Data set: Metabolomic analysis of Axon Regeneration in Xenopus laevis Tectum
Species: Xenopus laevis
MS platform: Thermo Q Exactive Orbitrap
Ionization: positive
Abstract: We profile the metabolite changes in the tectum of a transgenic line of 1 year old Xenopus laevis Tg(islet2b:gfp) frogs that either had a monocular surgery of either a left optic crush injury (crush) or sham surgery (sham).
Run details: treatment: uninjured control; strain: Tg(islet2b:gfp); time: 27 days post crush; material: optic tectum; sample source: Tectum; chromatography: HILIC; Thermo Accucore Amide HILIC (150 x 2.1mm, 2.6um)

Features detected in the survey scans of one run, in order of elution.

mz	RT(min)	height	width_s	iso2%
316.3197	3.50	2.2e5	13	-
229.1327	3.50	2.1e5	10	-
83.0563	3.54	2.6e5	9	-
154.0718	3.55	9.2e5	20	-
205.0787	3.55	4.6e5	44	-
139.1225	3.55	4.3e5	57	-
464.3117	3.55	4.2e5	15	-
81.3930	3.55	2.3e5	10	-
84.5074	3.55	2.0e5	8	-
182.1030	3.57	6.0e5	24	-
136.0613	3.57	5.6e5	42	-
219.1483	3.57	5.3e5	18	-
138.1216	3.57	4.6e5	26	-
198.0970	3.57	2.6e5	61	-
182.1897	3.57	1.9e5	14	-
500.2750	3.59	1.1e6	25	5
880.5085	3.59	7.9e5	26	-
84.0577	3.59	7.2e5	30	-
528.3065	3.59	2.7e5	23	-
259.1431	3.59	1.9e5	15	-
378.1965	3.59	1.8e5	35	-
83.0594	3.61	6.7e5	14	-
882.5246	3.61	2.5e5	26	-
91.1134	3.64	7.7e5	6	-
100.0394	3.68	2.3e5	93	-
122.0809	3.68	2.0e5	21	-
83.0616	3.71	7.1e5	13	-
152.0813	3.71	3.2e5	43	-
124.0822	3.71	3.2e5	85	-
83.0631	3.71	2.3e5	4	-
480.3065	3.73	5.7e5	24	-
236.1497	3.73	2.5e5	24	-
184.0725	3.80	2.0e5	6	-
118.1224	3.83	1.3e6	7	-
524.3691	3.87	8.8e5	19	6
146.1170	3.87	7.2e5	15	-
570.3532	3.87	4.2e5	26	-
482.3221	3.87	3.7e5	32	-
454.2909	3.87	3.5e5	28	-
143.1174	3.87	3.5e5	32	-
508.3378	3.87	2.7e5	20	-
836.5398	3.87	2.3e5	26	-
546.3530	3.87	2.2e5	15	-
88.1123	3.87	2.1e5	27	-
492.3064	3.87	2.0e5	20	-
210.1480	3.87	2.0e5	26	-
452.2752	3.87	2.0e5	26	-
520.3379	3.89	7.2e5	23	15
468.3067	3.89	4.3e5	21	-
650.4365	3.89	2.7e5	46	-
83.0562	3.90	2.5e5	5	-
155.1173	3.92	3.1e5	46	-
97.0762	3.96	7.9e5	22	-
94.0653	3.96	5.4e5	32	-
83.0564	3.97	2.3e5	9	-
152.0561	4.01	2.8e5	21	-
268.2107	4.01	2.8e5	77	-
250.2003	4.02	4.2e5	82	-
164.0912	4.02	3.3e5	23	-
308.2418	4.02	3.1e5	82	-
84.0811	4.02	2.1e5	68	-
167.1537	4.04	3.8e5	6	-
251.1843	4.04	2.8e5	76	-
114.1276	4.04	1.8e5	72	-
125.1071	4.06	7.2e5	70	-
269.0869	4.06	4.2e5	25	-
182.1282	4.06	2.9e5	27	-
148.0963	4.06	2.0e5	52	-
212.1484	4.08	4.8e5	96	-
80.0499	4.09	6.7e5	39	-
96.0558	4.09	3.2e5	84	-
84.0577	4.13	6.8e5	23	-
71.0245	4.15	5.4e5	77	-
136.0501	4.15	3.8e5	91	-
138.0657	4.16	1.4e6	91	-
91.1134	4.16	1.1e6	58	-
72.0812	4.16	6.1e5	59	-
240.1796	4.18	2.1e5	49	-
195.0982	4.20	1.8e5	19	-
337.1449	4.25	1.3e6	19	-
246.2054	4.25	1.2e6	24	-
117.1133	4.25	7.1e5	19	-
296.2088	4.25	6.3e5	14	34
268.1314	4.25	5.6e5	13	-
168.1125	4.25	4.9e5	27	-
412.2078	4.25	3.8e5	34	-
153.1017	4.25	3.6e5	27	-
167.1173	4.25	3.0e5	27	-
168.1256	4.25	2.6e5	17	-
160.1326	4.25	2.2e5	23	-
170.1282	4.25	2.1e5	26	-
295.1277	4.25	2.0e5	13	-
296.2420	4.25	2.0e5	25	-
554.3908	4.25	1.9e5	14	-
552.3750	4.25	1.8e5	14	-
141.1017	4.27	4.2e5	35	-
322.2396	4.27	2.4e5	17	-
115.0865	4.27	1.9e5	40	-
100.0870	4.29	1.7e6	21	-
97.0762	4.29	1.1e6	37	-
86.0967	4.29	1.0e6	18	-
85.0763	4.29	2.3e5	28	-
254.1588	4.32	5.9e5	21	-
167.1537	4.36	3.9e5	4	-
199.0005	4.36	2.1e5	50	-
222.1691	4.37	5.8e5	95	-
120.0554	4.37	3.1e5	91	-
195.1220	4.37	2.8e5	77	-
124.0966	4.39	2.3e5	80	-
232.1146	4.41	2.6e5	21	-
427.2441	4.41	1.9e5	16	-
129.1019	4.43	8.9e5	48	-
196.0032	4.43	5.9e5	18	-
139.0861	4.43	4.4e5	21	-
521.3331	4.43	4.1e5	16	29
485.3565	4.43	3.4e5	18	-
131.0812	4.43	3.4e5	25	-
278.0660	4.43	2.6e5	9	-
157.0967	4.43	2.5e5	20	-
74.0605	4.44	3.1e5	26	-
156.1378	4.46	2.0e5	64	-
101.0710	4.48	4.5e5	88	-
79.9901	4.48	3.8e5	9	-
181.0278	4.48	3.6e5	26	-
136.1117	4.48	2.7e5	94	-
87.0556	4.48	2.1e5	37	-
134.0808	4.50	6.4e5	13	-
208.1172	4.50	5.7e5	16	-
241.0486	4.55	8.3e5	28	-
205.0965	4.55	4.5e5	18	-
134.1172	4.55	3.2e5	18	-
178.1068	4.55	3.1e5	22	-
222.0541	4.55	2.9e5	29	-
160.0963	4.55	2.4e5	21	-
166.0857	4.57	1.0e6	7	-
79.9901	4.58	6.6e5	12	-
167.1537	4.58	3.3e5	4	-
83.0564	4.58	1.9e5	10	-
83.0589	4.60	2.7e5	12	-
116.1069	4.62	1.7e6	9	-
90.0916	4.64	8.0e5	46	-
82.0655	4.64	3.1e5	21	-
124.1118	4.64	2.4e5	22	-
143.0810	4.64	1.9e5	23	-
122.0962	4.65	3.3e5	70	-
167.1537	4.71	3.0e5	6	-
207.2060	4.74	9.0e5	14	-
323.2237	4.74	8.4e5	10	-
148.1134	4.74	4.1e5	6	-
148.1327	4.74	1.8e5	9	-
79.9901	4.76	6.5e5	5	-
253.2112	4.76	2.9e5	9	-
167.0891	4.76	2.2e5	8	-
120.0806	4.76	2.1e5	17	-
84.0577	4.81	5.9e5	13	-
167.1537	4.83	3.7e5	4	-
104.1356	4.84	8.7e5	5	-
104.0956	4.84	5.9e5	7	-
104.1010	4.84	5.8e5	13	-
104.1133	4.84	5.0e5	8	-
104.1123	4.84	4.9e5	4	-
104.1228	4.84	3.9e5	4	-
104.1176	4.84	2.9e5	17	-
104.0913	4.84	2.6e5	14	-
104.0926	4.84	2.4e5	8	-
243.1825	4.90	1.2e6	13	32
97.0762	4.90	3.3e5	16	-
120.1018	4.90	2.2e5	25	-
196.2053	4.90	2.0e5	15	-
77.0713	4.91	1.9e5	10	-
179.1479	4.93	3.4e5	14	-
104.1095	4.97	1.3e6	9	-
104.0787	4.97	9.3e5	4	-
102.0915	4.98	1.4e6	7	-
69.0453	4.98	1.8e5	7	-
104.1104	5.00	1.0e6	4	-
104.1032	5.00	8.3e5	7	-
104.1126	5.00	7.0e5	5	-
104.0791	5.00	6.8e5	8	-
104.1011	5.00	5.5e5	4	-
104.0965	5.00	4.5e5	7	-
104.1173	5.00	4.3e5	3	-
273.1662	5.00	4.1e5	6	-
86.0968	5.00	2.6e5	6	-
179.1480	5.05	5.8e5	3	-
121.0161	5.05	2.7e5	5	-
106.0457	5.05	2.3e5	12	-
84.0577	5.05	1.9e5	4	-
132.1018	5.14	1.8e6	4	-
102.0918	5.14	1.4e6	4	38
111.0919	5.14	1.1e6	4	-
146.9801	5.14	8.7e5	4	-
90.9771	5.14	8.6e5	4	-
126.1277	5.14	8.6e5	4	-
96.9222	5.14	7.1e5	4	-
176.1643	5.14	6.1e5	4	-
97.0764	5.14	5.8e5	4	-
273.1667	5.14	4.7e5	4	-
332.3306	5.14	4.6e5	4	-
304.2993	5.14	4.6e5	4	-
256.2993	5.14	4.4e5	4	-
112.8959	5.14	4.4e5	4	-
125.1073	5.14	4.2e5	4	-
137.1185	5.14	3.7e5	5	-
196.2057	5.14	3.6e5	4	-
298.3099	5.14	3.5e5	4	-
179.1476	5.14	3.4e5	4	-
278.0667	5.14	3.2e5	4	-
130.1590	5.14	3.2e5	4	-
103.1315	5.14	3.1e5	5	-
120.1020	5.14	3.1e5	4	-
195.1225	5.14	3.0e5	4	-
80.9484	5.14	2.9e5	5	-
134.1174	5.14	2.3e5	6	-
318.2916	5.14	2.2e5	9	-
88.1126	5.14	2.1e5	4	-
98.9192	5.14	2.1e5	5	-
496.3388	5.14	2.0e5	4	-
103.5147	5.14	1.9e5	7	-
291.2160	5.14	1.9e5	6	-
522.3546	5.14	1.9e5	4	-
158.9639	5.14	1.9e5	4	-
121.0161	5.18	3.3e5	4	-
81.9882	5.18	2.0e5	9	-
207.2063	5.23	4.4e5	4	-
203.2226	5.23	3.0e5	6	-
120.1019	5.23	1.9e5	4	-
118.1227	5.25	1.8e6	4	-
210.1331	5.25	1.7e6	5	-
116.1070	5.25	1.5e6	4	-
106.0864	5.25	1.3e6	4	-
166.1071	5.25	1.3e6	4	-
82.0530	5.25	1.2e6	3	-
232.1149	5.25	8.6e5	5	-
102.0916	5.25	8.4e5	4	-
88.0761	5.25	8.2e5	3	-
182.0856	5.25	6.4e5	3	-
323.2241	5.25	6.3e5	4	-
222.1694	5.25	6.3e5	6	-
158.9638	5.25	6.1e5	4	-
137.1184	5.25	6.1e5	5	-
106.9507	5.25	6.1e5	3	-
166.0859	5.25	5.5e5	4	-
202.1797	5.25	5.2e5	4	-
90.0917	5.25	5.1e5	4	-
172.9794	5.25	4.9e5	4	-
132.0029	5.25	4.9e5	10	-
91.1136	5.25	4.6e5	4	-
273.1665	5.25	4.2e5	5	-
150.0580	5.25	3.7e5	4	-
174.9376	5.25	3.7e5	5	-
97.0763	5.25	3.3e5	4	-
103.1313	5.25	3.0e5	4	-
255.1560	5.25	2.8e5	4	-
125.1072	5.25	2.8e5	5	-
215.1249	5.25	2.8e5	6	-
188.9532	5.25	2.8e5	5	-
265.1110	5.25	2.5e5	6	-
196.2055	5.25	2.5e5	5	-
114.1278	5.25	2.5e5	4	-
158.1536	5.25	2.5e5	4	-
251.1847	5.25	2.2e5	4	-
278.0664	5.25	2.1e5	5	-
96.0560	5.25	2.1e5	4	-
256.9403	5.25	2.0e5	6	-
308.2422	5.25	2.0e5	7	-
121.9743	5.25	1.9e5	5	-
182.1900	5.25	1.9e5	5	-
120.9662	5.25	1.9e5	3	-
121.0161	5.33	6.6e5	7	-
87.0920	5.35	3.9e5	8	-
199.9900	5.35	1.9e5	5	-
138.1217	5.37	1.6e6	5	-
132.0030	5.37	1.2e6	3	-
226.9507	5.37	1.1e6	4	-
158.9637	5.37	7.0e5	4	-
166.1070	5.37	5.4e5	5	-
240.9663	5.37	4.4e5	4	-
172.9793	5.37	4.4e5	4	-
242.9247	5.37	3.7e5	5	-
273.1663	5.37	3.2e5	4	-
146.0185	5.37	2.7e5	4	-
308.9535	5.37	2.5e5	4	-
255.1558	5.37	2.3e5	4	-
116.0706	5.37	2.0e5	4	-
313.1974	5.37	2.0e5	5	-
294.9380	5.37	1.8e5	5	-
132.0029	5.51	5.3e5	7	-
158.9636	5.51	3.4e5	5	-
74.0969	5.60	1.6e6	7	-
79.9901	5.60	4.3e5	7	-
226.9506	5.60	3.0e5	8	-
83.0607	5.60	2.1e5	4	-
105.0423	5.89	4.2e5	5	-
104.1070	6.28	2.3e5	4	-
104.1071	6.31	1.1e6	6	-
104.1071	6.33	1.0e6	3	-
284.3301	6.33	4.7e5	5	2
105.0424	6.35	1.9e5	5	-
104.1071	6.36	1.0e6	4	-
105.0424	6.49	8.4e5	6	-
284.3301	6.49	5.2e5	6	2
105.0424	6.75	5.8e5	3	-
284.3301	6.75	2.6e5	4	-
105.1104	6.92	1.9e5	4	-
284.3300	6.94	2.9e5	6	-
74.0969	7.11	2.5e5	4	-
105.1104	7.11	2.2e5	4	-
284.3300	7.22	3.6e5	6	2
74.0969	7.22	2.7e5	5	-
105.1104	7.22	1.9e5	5	-
104.1070	7.34	1.4e6	8	-
104.1070	7.39	4.9e5	9	-
104.1071	7.51	1.1e6	6	-
105.0424	7.51	3.0e5	6	-
284.3301	7.51	2.3e5	4	2
104.1070	7.57	3.2e5	4	-
104.1070	7.67	1.2e6	6	-
284.3301	7.69	3.0e5	5	2
284.3301	7.86	3.1e5	4	-
105.0424	8.04	2.6e5	4	-
284.3301	8.04	1.9e5	3	-
104.1071	8.19	8.1e5	7	-
284.3301	8.21	2.6e5	4	2
104.1071	8.25	1.5e6	8	-
105.0424	8.25	5.1e5	4	-
104.1071	8.30	1.4e6	4	-
284.3302	8.40	2.4e5	5	2
284.3301	8.58	2.0e5	4	2
284.3301	8.89	1.8e5	4	-
104.1071	9.22	7.2e5	3	-
104.1071	9.38	1.2e6	8	-
284.3301	9.85	2.1e5	4	-
102.0915	9.99	2.7e5	3	-
83.0608	9.99	1.8e5	3	-
102.0915	10.15	1.8e5	4	-
284.3303	10.15	1.8e5	4	-
105.0424	10.22	1.7e6	4	-
83.0608	10.22	3.5e5	3	-
113.1073	10.22	3.4e5	3	-
284.3302	10.22	3.0e5	3	-
208.0388	10.22	2.1e5	4	-
79.9902	10.22	1.9e5	3	-
74.0969	10.36	3.9e5	3	-
83.0608	10.36	2.9e5	3	-
113.1073	10.36	2.7e5	3	-
284.3302	10.36	2.2e5	3	-
208.0388	10.36	1.9e5	4	-
102.0915	10.46	3.0e5	3	-
74.0969	10.46	2.3e5	5	-
104.1071	10.72	1.2e6	4	-
102.0915	10.72	2.6e5	4	-
74.0969	10.99	2.8e5	4	-
74.0969	11.18	3.4e5	4	-
102.0915	11.18	2.8e5	3	-
102.0915	11.30	3.6e5	3	-
83.0608	11.30	2.1e5	3	-
113.1073	11.30	2.1e5	4	-
113.1073	11.39	3.0e5	3	-
284.3302	11.39	2.1e5	4	-
104.1071	11.41	1.4e6	3	-
105.0424	11.68	4.1e5	6	-
113.1073	11.68	3.7e5	3	-
74.0969	11.68	2.6e5	9	-
102.0914	11.68	1.9e5	6	-
273.1662	11.74	1.8e5	7	-
113.1073	11.81	2.1e5	4	-
74.0969	11.82	2.3e5	8	-
104.1071	11.88	1.7e6	4	-
102.0915	11.88	3.6e5	4	-
83.0608	11.88	2.3e5	4	-
105.0424	11.91	2.0e5	10	-
74.0969	11.95	9.9e5	3	-
113.1073	11.95	3.6e5	4	-
83.0607	11.95	2.1e5	4	-
105.0424	11.96	5.5e5	3	-
74.0969	11.98	5.4e5	9	-
284.3301	12.03	6.7e5	5	2
273.1663	12.03	1.8e5	4	-
167.1538	12.07	2.2e5	8	-
104.1071	12.19	1.7e6	4	-
74.0969	12.19	6.6e5	4	-
105.0424	12.19	5.1e5	10	-
104.1070	12.23	1.5e6	3	-
74.0969	12.23	7.5e5	4	-
102.0915	12.24	8.7e5	3	-
113.1073	12.24	2.7e5	6	-
105.1105	12.24	2.3e5	4	-
86.0968	12.24	2.3e5	4	-
83.0608	12.24	2.3e5	4	-
104.1071	12.26	1.7e6	3	-
74.0969	12.38	1.1e6	9	-
86.0968	12.38	2.2e5	4	-
113.1073	12.38	2.2e5	15	-
83.0608	12.38	1.8e5	4	-
104.1071	12.47	1.0e6	5	-
74.0969	12.47	5.1e5	3	-
104.1071	12.49	1.2e6	8	-
102.0915	12.50	5.0e5	7	-
105.0424	12.52	6.3e5	4	-
